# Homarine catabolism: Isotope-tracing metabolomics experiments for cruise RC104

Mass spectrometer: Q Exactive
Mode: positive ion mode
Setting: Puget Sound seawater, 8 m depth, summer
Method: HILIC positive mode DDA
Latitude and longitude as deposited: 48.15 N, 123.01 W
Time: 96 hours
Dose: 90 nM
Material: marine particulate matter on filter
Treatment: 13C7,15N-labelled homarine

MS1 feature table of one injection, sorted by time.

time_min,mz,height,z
0.21,195.122,7.9e3,-
0.43,83.056,1.2e4,-
0.46,195.123,1.0e4,-
0.58,195.122,8.1e3,-
0.61,96.045,1.6e4,-
0.63,112.062,2.6e4,-
0.63,85.051,8.3e3,-
0.66,94.547,8.6e3,-
0.88,195.122,8.5e3,-
0.96,83.056,1.1e4,-
1.05,215.089,9.8e3,-
1.05,135.102,8.6e3,-
1.08,83.066,1.2e4,-
1.23,256.850,2.1e4,3
1.23,384.772,1.9e4,2
1.25,666.333,2.2e4,-
1.25,640.317,1.9e4,-
1.25,300.198,1.6e4,-
1.25,362.759,8.0e3,-
1.28,622.306,1.1e4,-
1.28,461.272,8.3e3,-
1.33,344.170,1.4e4,-
1.35,432.238,6.0e4,1
1.35,415.211,2.8e4,-
1.35,500.379,1.3e4,-
1.38,460.268,2.8e4,-
1.38,586.270,2.1e4,-
1.38,284.149,8.1e3,-
1.40,372.201,1.3e4,-
1.40,265.196,1.1e4,-
1.43,365.200,1.5e4,-
1.43,491.259,1.3e4,-
1.43,376.247,1.1e4,-
1.43,334.237,1.1e4,-
1.43,336.253,7.7e3,-
1.45,514.239,3.9e4,-
1.45,308.221,3.5e4,-
1.45,442.337,3.4e4,-
1.45,380.279,3.0e4,-
1.45,515.289,2.1e4,-
1.45,293.190,1.8e4,-
1.45,322.174,1.3e4,-
1.45,310.237,1.3e4,-
1.45,410.165,9.4e3,-
1.48,354.263,3.3e4,-
1.48,434.209,3.1e4,-
1.48,378.263,2.6e4,-
1.48,83.066,1.4e4,-
1.48,580.295,8.0e3,-
1.50,352.248,7.8e4,1
1.50,338.144,6.3e4,-
1.50,524.270,3.6e4,-
1.50,247.169,3.4e4,-
1.50,382.279,2.4e4,-
1.50,412.305,2.0e4,-
1.50,293.174,1.2e4,-
1.50,322.222,1.0e4,-
1.50,382.258,9.4e3,-
1.53,265.179,3.5e4,-
1.53,302.232,3.2e4,-
1.53,287.164,2.8e4,-
1.53,330.263,2.8e4,-
1.53,494.259,9.4e3,-
1.53,508.275,9.4e3,-
1.55,514.285,7.2e4,-
1.55,451.217,5.9e4,1
1.55,300.216,5.5e4,-
1.55,249.206,3.5e4,-
1.55,288.289,3.4e4,-
1.55,366.227,3.3e4,-
1.55,350.232,2.4e4,-
1.55,367.268,2.2e4,-
1.55,266.232,2.2e4,-
1.55,267.195,2.1e4,-
1.55,509.269,1.7e4,-
1.55,464.249,1.5e4,-
1.55,389.180,1.5e4,-
1.57,452.248,5.3e4,-
1.57,307.190,4.5e4,-
1.57,356.242,3.5e4,-
1.57,266.196,2.5e4,-
1.57,265.143,2.4e4,-
1.57,538.285,1.6e4,-
1.57,429.172,1.5e4,-
1.60,220.146,7.2e4,-
1.60,424.217,5.9e4,-
1.60,384.274,4.1e4,-
1.60,348.201,4.1e4,-
1.60,402.269,2.5e4,-
1.60,434.238,2.3e4,-
1.60,528.265,2.1e4,-
1.60,338.253,1.9e4,-
1.60,482.223,1.9e4,-
1.60,424.305,1.5e4,-
1.60,305.159,1.5e4,-
1.60,354.248,1.4e4,-
1.62,294.191,8.1e4,-
1.62,239.088,8.0e4,-
1.62,324.216,7.4e4,-
1.62,368.242,6.8e4,1
